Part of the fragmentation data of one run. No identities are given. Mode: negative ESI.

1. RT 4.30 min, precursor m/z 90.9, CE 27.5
{"peaks": [[59.0,4],[71.1,6],[89.1,3],[90.9,100]]}

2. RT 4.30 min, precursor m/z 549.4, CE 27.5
{"peaks": [[233.1,3],[305.2,2],[344.4,1],[377.4,2],[415.4,4],[463.4,100],[464.4,25],[475.4,2],[487.3,79],[488.4,22],[504.2,1],[505.3,3],[506.4,2],[531.4,61],[532.4,17]]}

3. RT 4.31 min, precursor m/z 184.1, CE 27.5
{"peaks": [[58.6,2],[68.9,1],[73.0,1],[89.0,26],[91.9,4],[93.0,2],[97.1,2],[100.8,1],[109.1,2],[110.9,1],[113.1,3],[115.2,2],[123.0,2],[124.1,2],[124.9,2],[137.0,1],[138.9,66],[140.0,17],[141.0,23],[146.1,1],[149.0,1],[150.9,5],[152.9,2],[155.2,2],[163.0,1],[165.0,26],[166.2,4],[167.1,100]]}

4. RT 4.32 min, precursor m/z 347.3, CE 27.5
{"peaks": [[275.1,1],[283.1,1],[285.1,3],[301.2,100],[302.3,26],[328.2,2],[329.2,5],[330.1,2]]}

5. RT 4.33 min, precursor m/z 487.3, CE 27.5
{"peaks": [[154.2,15],[289.3,63],[312.3,22],[345.5,51],[356.3,21],[358.4,17],[361.2,82],[367.5,21],[383.4,40],[396.4,18],[399.3,19],[416.3,17],[424.3,32],[426.2,21],[442.1,49],[442.9,63],[444.3,55],[446.2,30],[448.4,18],[454.8,16],[455.5,22],[456.6,13],[458.7,17],[465.4,60],[466.3,13],[468.2,34],[469.0,100],[470.3,45]]}

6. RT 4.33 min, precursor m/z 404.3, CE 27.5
{"peaks": [[225.1,1],[241.2,2],[301.2,11],[302.2,3],[313.3,1],[342.2,2],[359.0,6],[360.3,100],[361.3,28],[372.1,1],[373.5,2],[385.1,6],[386.4,3],[387.3,1]]}

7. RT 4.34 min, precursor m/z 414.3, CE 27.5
{"peaks": [[277.3,10],[278.2,1],[296.2,1],[308.2,2],[321.3,15],[322.1,5],[323.3,2],[334.4,8],[335.3,1],[339.2,59],[340.3,8],[352.3,46],[353.4,14],[355.3,1],[356.7,1],[357.3,13],[358.3,3],[369.0,5],[370.4,46],[371.5,11],[378.3,5],[383.0,1],[395.3,6],[396.3,100],[397.3,31],[414.2,1]]}

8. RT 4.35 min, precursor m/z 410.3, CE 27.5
{"peaks": [[128.0,40],[129.0,2],[146.1,5],[154.0,5],[252.1,2],[281.1,100],[282.2,11],[289.2,2],[290.1,1],[309.3,2],[319.7,2],[323.3,3],[326.2,3],[341.5,2],[342.3,1],[347.1,2],[348.2,2],[349.2,2],[365.0,6],[366.0,19],[366.7,2],[367.4,3],[369.4,3],[382.9,1],[387.1,2],[391.1,5],[392.2,18],[393.4,4]]}

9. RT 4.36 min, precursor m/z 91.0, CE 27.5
{"peaks": [[58.9,5],[71.0,8],[89.0,2],[90.9,100]]}

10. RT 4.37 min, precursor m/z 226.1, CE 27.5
{"peaks": [[83.0,3],[167.0,4],[181.1,2],[182.1,7],[183.2,4],[184.1,100],[185.0,4],[207.1,1]]}

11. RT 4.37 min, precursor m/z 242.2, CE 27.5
{"peaks": [[73.9,4],[86.0,10],[167.1,16],[168.1,3],[169.6,2],[180.0,100],[181.2,10],[197.2,4],[198.2,13],[199.1,2],[202.7,1],[205.1,2],[209.9,1],[212.9,7],[224.1,22],[225.1,6]]}

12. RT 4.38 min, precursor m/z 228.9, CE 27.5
{"peaks": [[110.9,100],[155.1,5],[169.0,2],[184.2,4],[185.0,4],[186.0,2],[189.0,18],[197.3,1],[210.1,1],[211.1,4]]}

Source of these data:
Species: Rattus norvegicus
Instrument: Thermo Q Exactive Orbitrap
This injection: method: negative mode, reversed phase C18-PFP; material: brain tissue; chromatography: Reversed phase; ACE Excel 2 C18-PFP (100 x 2.1mm, 2um)
Project: Cocaine administration and withdrawal
